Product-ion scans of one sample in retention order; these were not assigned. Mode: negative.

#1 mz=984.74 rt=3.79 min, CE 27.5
679.24   0.05
725.53   0.12
726.33   0.06
747.10   0.10
750.41   0.10
751.43   0.08
754.20   0.22
761.20   0.71
762.02   0.10
788.41   0.11
789.64   1.00
790.52   0.19
847.27   0.23
884.65   0.06

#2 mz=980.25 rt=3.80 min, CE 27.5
670.40   0.10
719.30   0.09
721.18   0.29
741.36   0.17
749.36   0.24
750.10   0.11
756.65   1.00
757.62   0.28
784.00   0.28
784.96   1.00
785.62   1.00
842.55   0.16
843.33   0.18
880.24   0.17

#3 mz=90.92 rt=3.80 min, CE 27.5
58.98   0.05
71.01   0.07
74.98   0.01
88.98   0.04
90.85   1.00

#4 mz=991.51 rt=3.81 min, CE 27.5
741.53   0.06
760.72   0.08
761.95   0.09
767.58   0.41
768.57   0.08
796.08   0.66
796.93   0.10
844.44   0.08
845.57   0.05
853.73   1.00
854.59   0.25
878.40   0.08
970.39   0.08
972.08   0.06

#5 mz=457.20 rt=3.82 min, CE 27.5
311.21   0.07
313.16   0.22
314.23   0.04
343.17   0.22
344.53   0.10
345.23   1.00
346.28   0.21
375.23   0.60
376.39   0.17
377.23   0.98
378.15   0.23

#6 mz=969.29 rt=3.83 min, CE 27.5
709.93   0.15
710.63   0.27
719.36   0.21
738.58   0.12
745.67   0.93
746.57   0.20
764.86   0.12
773.83   1.00
774.67   0.70
822.57   0.13
831.90   0.17
869.18   0.15
951.33   0.14
960.28   0.13

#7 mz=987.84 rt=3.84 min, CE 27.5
728.53   0.23
729.46   0.08
756.51   0.09
757.30   0.19
764.20   0.87
765.15   0.17
791.89   0.16
792.79   1.00
793.62   0.16
841.20   0.09
850.36   0.13
888.13   0.14
910.25   0.08
969.78   0.09

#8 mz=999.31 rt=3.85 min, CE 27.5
739.57   0.21
768.24   0.26
774.97   0.41
775.65   0.46
778.36   0.11
802.92   0.16
803.79   1.00
804.60   0.21
860.96   0.17
861.72   0.12
898.68   0.10
977.94   0.16
978.59   0.07
989.81   0.06

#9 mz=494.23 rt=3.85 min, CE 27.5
245.17   0.09
247.98   0.14
332.02   0.75
404.10   1.00
434.22   0.05
446.15   0.27
449.24   0.04
450.10   0.07
462.53   0.04
475.63   0.04
476.33   0.04

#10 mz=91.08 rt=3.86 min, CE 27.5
59.08   0.05
70.97   0.07
89.14   0.03
90.87   1.00

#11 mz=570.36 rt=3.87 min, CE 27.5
376.24   0.38
377.27   0.09
388.35   0.05
408.19   1.00
409.25   0.17
538.28   0.06

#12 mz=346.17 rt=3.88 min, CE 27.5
161.98   1.00

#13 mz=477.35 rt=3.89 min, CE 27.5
233.06   0.05
391.32   1.00
392.36   0.18
415.32   0.66
416.39   0.18
459.28   0.50
460.47   0.12

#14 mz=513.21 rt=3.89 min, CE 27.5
275.18   0.04
319.21   0.23
351.10   1.00
352.18   0.14
393.29   0.10
494.11   0.05

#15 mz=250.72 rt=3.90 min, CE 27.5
78.91   0.16
96.93   1.00
178.92   0.05
188.85   0.04
204.94   0.05
206.22   0.09
206.88   0.21
218.20   0.04
232.89   0.27
235.20   0.07

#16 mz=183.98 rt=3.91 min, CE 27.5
68.93   0.07
88.82   0.28
101.06   0.16
108.99   0.14
112.76   0.05
124.93   0.16
139.03   1.00
140.02   0.15
141.03   0.06
143.10   0.12
155.07   0.15
155.93   0.06
164.91   0.72
166.15   0.15

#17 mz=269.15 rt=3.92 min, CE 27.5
225.17   1.00

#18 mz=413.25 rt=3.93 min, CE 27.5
248.54   0.13
281.83   0.08
312.70   0.06
337.66   0.08
338.30   0.32
340.00   0.14
355.23   1.00
368.71   0.50
369.52   0.12
370.20   0.11
394.36   0.22
395.30   0.22
396.62   0.32
405.29   0.21

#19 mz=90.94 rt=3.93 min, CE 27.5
59.04   0.04
70.83   0.06
88.87   0.03
90.91   1.00

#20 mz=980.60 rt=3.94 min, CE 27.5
721.68   0.23
742.44   0.12
750.19   0.17
757.16   0.80
757.96   0.15
776.68   0.14
784.65   0.12
785.71   1.00
786.54   0.14
834.16   0.13
843.18   0.07
880.77   0.16
881.61   0.07
962.50   0.10

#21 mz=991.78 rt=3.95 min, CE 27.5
732.73   0.11
761.19   0.10
762.17   0.07
764.41   0.16
768.17   1.00
769.15   0.17
787.41   0.09
795.78   0.23
796.47   0.43
797.13   0.49
845.39   0.08
854.12   0.23
855.14   0.07
891.70   0.21

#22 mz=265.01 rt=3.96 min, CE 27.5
92.97   0.09
108.94   1.00
109.95   0.06
171.14   0.07
178.05   0.06
179.07   0.06
193.08   0.04
194.05   0.04
205.16   0.04
220.87   0.12
246.93   0.09

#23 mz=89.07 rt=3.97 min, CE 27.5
70.92   0.01
88.96   1.00

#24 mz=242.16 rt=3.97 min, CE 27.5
181.14   0.57
182.06   0.06
225.10   1.00
226.16   0.11

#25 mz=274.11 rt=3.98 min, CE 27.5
199.97   0.08
230.09   1.00
231.18   0.11

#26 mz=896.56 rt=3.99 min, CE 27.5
715.19   0.42
749.47   0.40
760.88   0.61
784.47   0.34
806.51   1.00
851.38   0.37
855.83   0.35
859.63   0.58
864.86   0.58
876.29   0.35
877.66   0.52
878.48   0.44
879.76   0.53
886.50   0.36

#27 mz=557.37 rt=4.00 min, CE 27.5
377.30   0.04
379.29   1.00
380.31   0.08
395.21   0.35
396.29   0.09
512.92   0.07
538.38   0.08
539.30   0.09

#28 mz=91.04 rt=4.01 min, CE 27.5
58.98   0.07
70.93   0.10
88.90   0.05
90.88   1.00

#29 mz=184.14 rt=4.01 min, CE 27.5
88.99   0.47
101.02   0.14
109.22   0.31
113.05   0.17
123.03   0.13
125.06   0.17
139.01   1.00
140.03   0.44
141.07   0.65
147.01   0.14
152.91   0.15
155.12   0.19
165.07   0.73
167.08   0.57

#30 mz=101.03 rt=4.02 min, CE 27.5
57.00   0.09
100.99   1.00

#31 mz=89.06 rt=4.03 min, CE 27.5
88.07   0.08
88.94   1.00

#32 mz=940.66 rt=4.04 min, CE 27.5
849.35   0.32
850.39   0.23
878.27   0.26
887.01   0.30
895.42   0.40
896.13   0.23
897.07   0.21
909.04   0.68
917.83   0.29
918.76   0.42
923.04   0.26
924.27   0.29
925.29   1.00
929.98   0.26

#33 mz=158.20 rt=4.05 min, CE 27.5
112.89   0.01
114.00   0.01
139.05   0.01
158.23   1.00

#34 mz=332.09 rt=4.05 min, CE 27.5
211.04   0.12
245.08   1.00

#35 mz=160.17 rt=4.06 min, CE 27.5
159.28   1.00
160.20   0.09

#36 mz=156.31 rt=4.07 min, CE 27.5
84.91   0.01
100.87   0.01
111.12   0.01
113.13   0.01
128.12   0.01
128.92   0.01
137.18   0.01
138.99   0.01
139.90   0.01
140.90   0.01
156.41   1.00

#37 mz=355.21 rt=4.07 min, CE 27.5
193.18   0.06
237.00   0.32
311.22   1.00

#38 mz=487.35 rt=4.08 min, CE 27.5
167.04   0.88
189.13   0.51
323.49   0.31
324.45   0.61
325.38   0.20
342.94   0.28
381.12   0.19
408.04   0.19
413.45   0.38
442.53   0.17
443.22   0.34
468.32   0.30
469.27   1.00
470.29   0.37

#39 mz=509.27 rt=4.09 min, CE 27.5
389.28   0.38
390.28   0.12
473.18   0.11
474.19   0.04
491.23   1.00
492.29   0.29

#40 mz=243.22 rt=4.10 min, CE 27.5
78.93   1.00
198.15   0.04
199.20   0.05
212.94   0.05
225.18   0.09

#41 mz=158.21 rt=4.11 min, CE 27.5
111.95   0.01
112.98   0.01
138.99   0.01
158.09   1.00

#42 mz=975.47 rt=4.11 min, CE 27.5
487.31   1.00
567.24   0.37

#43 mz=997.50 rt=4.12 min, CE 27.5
509.32   0.29
589.19   1.00
590.22   0.07

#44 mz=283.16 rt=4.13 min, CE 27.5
221.15   1.00
222.16   0.08
265.19   0.67
266.15   0.06

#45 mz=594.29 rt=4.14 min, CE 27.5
496.30   0.56
497.34   0.16
514.33   0.32
515.29   0.10
576.33   1.00
577.29   0.27

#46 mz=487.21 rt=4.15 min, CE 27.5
324.22   0.38
325.42   0.13
326.23   0.15
365.97   0.16
420.17   0.13
442.25   0.29
443.17   0.47
444.19   0.20
446.92   0.21
456.20   0.13
468.16   0.31
469.32   1.00
470.28   0.46
471.13   0.16

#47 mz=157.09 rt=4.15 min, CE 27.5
111.01   0.01
112.48   0.03
113.08   0.05
113.95   0.01
129.03   0.02
139.05   0.04
157.03   1.00

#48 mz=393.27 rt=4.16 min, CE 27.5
313.27   1.00
314.29   0.25

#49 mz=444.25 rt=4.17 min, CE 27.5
128.02   0.33
146.03   0.34
271.16   0.20
272.26   0.04
314.39   0.20
315.18   0.57
316.19   0.08
354.20   0.07
382.26   0.04
400.23   0.57
401.25   0.11
426.20   1.00
427.36   0.15

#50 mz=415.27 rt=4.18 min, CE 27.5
338.08   0.10
339.22   0.07
353.30   0.05
355.03   0.30
356.11   0.07
371.15   1.00
372.27   0.30
396.26   0.11
397.23   0.21

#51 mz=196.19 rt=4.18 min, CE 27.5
80.00   0.04
95.84   0.05
96.86   1.00
98.89   0.04

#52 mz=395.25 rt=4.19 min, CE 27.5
313.27   0.26
314.23   1.00
315.25   0.11

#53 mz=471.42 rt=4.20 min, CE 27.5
339.29   0.12
352.25   0.47
353.52   0.07
356.27   0.29
357.29   0.10
396.26   1.00
397.34   0.23
409.35   0.50
410.41   0.14
414.32   0.09
427.38   0.54
428.46   0.08
453.33   0.46
454.34   0.11

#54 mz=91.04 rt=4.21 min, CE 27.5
59.00   0.06
70.90   0.06
88.87   0.03
90.89   1.00

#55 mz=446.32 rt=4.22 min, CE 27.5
127.93   0.25
146.00   0.09
273.19   0.21
274.20   0.05
316.60   0.06
317.27   0.15
384.27   0.05
401.31   0.05
402.30   0.41
403.29   0.14
427.34   0.07
428.20   1.00
429.26   0.23

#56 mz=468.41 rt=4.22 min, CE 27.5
167.94   0.32
380.23   0.06
381.40   0.05
394.14   0.11
406.32   0.05
423.17   0.08
424.25   0.25
425.38   0.11
432.07   0.06
450.20   1.00
451.38   0.24

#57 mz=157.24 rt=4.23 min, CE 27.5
94.99   0.01
112.97   0.05
126.93   0.01
137.92   0.01
139.01   0.03
157.03   1.00

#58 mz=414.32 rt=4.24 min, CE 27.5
277.20   0.06
321.24   0.18
338.26   0.06
339.23   0.83
340.33   0.16
352.31   0.55
353.37   0.14
355.08   0.16
357.34   0.13
370.31   0.44
371.33   0.12
378.29   0.04
396.32   1.00
397.26   0.24

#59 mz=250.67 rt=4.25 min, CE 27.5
176.88   0.08
179.11   0.30
182.93   0.10
188.86   0.69
205.20   0.22
206.16   0.67
206.86   1.00
218.12   0.13
219.07   0.12
221.27   0.09
233.20   0.46
234.17   0.21
235.27   0.23
236.05   0.15

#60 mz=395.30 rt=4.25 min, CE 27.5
265.16   1.00
300.03   0.20
301.07   0.14
308.97   0.17
313.37   0.29
314.23   0.90
315.36   0.20
323.29   0.23
333.21   0.17
350.35   0.59
351.11   0.84
368.56   0.15
377.25   0.71
395.04   0.18

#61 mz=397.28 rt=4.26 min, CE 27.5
185.13   0.09
263.10   0.11
309.39   0.14
315.33   0.16
323.15   0.17
329.15   0.10
335.26   0.10
337.25   0.16
352.31   0.31
353.23   1.00
354.22   0.10
370.31   0.11
375.25   0.19
378.92   0.18

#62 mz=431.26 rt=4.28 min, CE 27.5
160.04   1.00
161.00   0.25
162.03   0.04
244.01   0.05
288.10   0.06
304.11   0.40
305.12   0.07
325.32   0.05
368.26   0.04
386.73   0.07
412.05   0.05
413.27   0.09

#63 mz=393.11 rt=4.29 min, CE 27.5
313.25   1.00
314.34   0.07
375.18   0.04

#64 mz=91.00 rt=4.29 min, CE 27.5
58.93   0.04
70.90   0.06
88.85   0.06
90.99   1.00

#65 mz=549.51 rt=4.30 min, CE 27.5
463.36   1.00
464.43   0.22
487.43   0.62
488.44   0.17
531.44   0.44
532.39   0.11

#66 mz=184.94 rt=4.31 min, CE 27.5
89.02   0.22
114.76   0.06
122.95   0.05
139.03   0.10
139.91   0.09
140.95   0.64
146.24   0.05
152.92   0.08
166.24   0.16
167.08   1.00
185.21   0.29

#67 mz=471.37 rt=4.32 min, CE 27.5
339.36   0.08
352.33   0.17
353.37   0.05
356.43   0.14
378.14   0.05
396.31   1.00
397.29   0.23
409.29   0.33
410.43   0.07
414.33   0.08
427.41   0.43
428.46   0.13
453.39   0.36
454.36   0.11

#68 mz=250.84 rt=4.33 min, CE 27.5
96.92   0.21
124.96   0.10
125.99   0.67
178.98   0.21
188.26   0.08
188.94   0.37
206.29   0.99
206.98   1.00
209.89   0.18
221.88   0.09
223.22   0.08
233.05   0.44
235.11   0.35
236.15   0.15

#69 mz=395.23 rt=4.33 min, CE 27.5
154.19   0.22
199.90   0.18
295.07   0.19
308.06   0.15
319.53   0.15
326.21   0.15
334.51   0.27
351.00   1.00
352.67   0.17
366.28   0.19
376.26   0.82
377.05   0.84
377.79   0.19
394.88   0.16

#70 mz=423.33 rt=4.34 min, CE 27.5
154.09   0.25
285.30   0.12
334.14   0.21
341.65   0.48
348.40   0.14
360.22   0.16
376.44   0.12
378.23   1.00
379.17   0.56
380.29   0.21
403.94   0.21
405.15   0.78
407.20   0.40
408.91   0.14

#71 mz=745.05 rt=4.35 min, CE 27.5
709.46   0.06
734.67   0.36
735.41   1.00

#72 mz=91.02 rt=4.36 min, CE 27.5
58.94   0.04
70.95   0.05
88.95   0.03
90.98   1.00

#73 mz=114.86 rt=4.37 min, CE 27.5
70.97   0.09
96.94   0.01
115.08   1.00

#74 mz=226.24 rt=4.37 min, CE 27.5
167.04   0.05
181.01   0.04
182.17   0.05
184.04   1.00
185.11   0.11

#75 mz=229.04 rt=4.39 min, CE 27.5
110.99   1.00
155.00   0.07
167.12   0.06
184.23   0.05
184.87   0.30
188.83   0.31
210.93   0.05

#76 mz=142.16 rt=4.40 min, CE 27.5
59.04   0.01
70.97   0.02
97.00   0.02
99.01   0.01
101.91   0.01
113.02   0.02
114.05   0.01
123.08   0.02
125.05   0.01
127.05   0.03
142.16   1.00

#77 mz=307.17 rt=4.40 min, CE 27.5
257.09   0.05
259.15   1.00
260.31   0.22
261.20   0.84
262.25   0.18
263.18   0.04
279.11   0.09
289.20   0.06

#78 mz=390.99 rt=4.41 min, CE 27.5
132.99   0.06
251.08   0.05
272.18   0.22
307.25   0.13
315.26   0.09
318.23   0.08
328.51   0.13
345.55   0.07
346.62   1.00
347.35   0.91
355.22   0.06
372.10   0.18
373.13   0.19
377.50   0.06

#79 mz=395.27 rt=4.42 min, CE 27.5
151.29   0.18
197.08   0.34
282.16   0.18
322.19   0.29
323.34   0.19
326.74   0.21
331.01   0.24
331.92   0.29
333.10   0.36
350.88   0.85
360.93   0.17
376.02   0.37
377.20   0.72
378.21   1.00

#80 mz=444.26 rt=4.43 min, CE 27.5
127.95   0.65
146.04   0.74
225.06   0.08
271.10   0.40
272.30   0.13
314.38   0.19
315.28   0.72
316.15   0.13
399.23   0.12
400.32   0.55
401.41   0.20
425.57   0.29
426.26   0.97
427.26   1.00

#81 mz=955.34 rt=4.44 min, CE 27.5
928.83   0.11
931.56   0.09
933.89   0.11
937.09   0.05
937.89   1.00
940.67   0.09

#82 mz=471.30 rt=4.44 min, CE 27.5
153.94   0.99
320.16   0.30
378.93   0.45
383.05   0.27
401.83   0.31
413.10   0.30
426.57   1.00
427.47   0.40
428.18   0.29
449.28   0.32
451.93   0.83
453.19   0.59
454.15   0.62
471.36   0.32

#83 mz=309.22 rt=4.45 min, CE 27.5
247.16   1.00
248.17   0.17
265.28   0.04
291.20   0.56
292.27   0.09

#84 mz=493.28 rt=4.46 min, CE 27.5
373.37   0.18
374.31   0.04
449.29   0.05
450.19   0.05
474.30   0.07
475.27   1.00
476.27   0.29
493.20   0.05

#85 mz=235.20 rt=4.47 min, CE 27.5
79.00   0.91
161.95   0.11
172.04   0.10
173.21   0.20
189.89   0.12
190.92   1.00
192.22   0.22
203.11   0.23
206.19   0.10
212.61   0.13
213.31   0.22
215.73   0.11
216.75   0.10
220.18   0.78

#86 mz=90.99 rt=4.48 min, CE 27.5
58.96   0.06
70.86   0.07
88.94   0.02
90.98   1.00

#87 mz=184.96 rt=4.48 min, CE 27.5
86.90   0.11
88.93   0.26
96.94   0.18
97.82   0.06
108.73   0.09
114.98   0.24
122.50   0.08
126.87   0.06
139.79   0.15
140.95   1.00
152.99   0.16
166.01   0.22
166.94   1.00
185.04   0.41

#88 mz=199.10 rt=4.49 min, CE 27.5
97.10   0.08
99.06   0.37
137.03   0.15
153.11   0.50
154.40   0.17
155.14   0.57
156.25   0.14
165.88   0.10
167.06   0.28
168.91   0.07
180.60   0.31
181.24   1.00
182.08   0.09
199.20   0.82

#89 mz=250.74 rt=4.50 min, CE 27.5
138.10   0.09
179.16   0.18
188.88   0.16
205.42   0.04
206.55   1.00
220.02   0.10
232.49   0.04
233.10   0.07
235.11   0.11

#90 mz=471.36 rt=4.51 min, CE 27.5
341.30   0.09
343.55   0.12
366.42   0.09
396.26   0.18
399.23   0.08
401.97   0.11
408.44   0.08
426.30   0.33
427.18   0.25
439.41   0.08
452.13   0.08
453.27   1.00
454.30   0.35
455.43   0.09

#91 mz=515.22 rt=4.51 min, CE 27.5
411.27   0.29
412.43   0.07
497.29   1.00
498.37   0.27

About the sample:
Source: Rattus norvegicus
Acquired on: Thermo Q Exactive Orbitrap
Preparation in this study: Brain hemisphere flash frozen in liquid nitrogen; reversed phase ACE Excel 2 C18-PFP column (100 x 2.1 mm, 2 um); Thermo Q Exactive Orbitrap, positive and negative modes.
Method: negative mode, reversed phase C18-PFP
Material: brain tissue
This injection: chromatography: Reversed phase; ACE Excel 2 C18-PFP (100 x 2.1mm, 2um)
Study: Cocaine administration and withdrawal
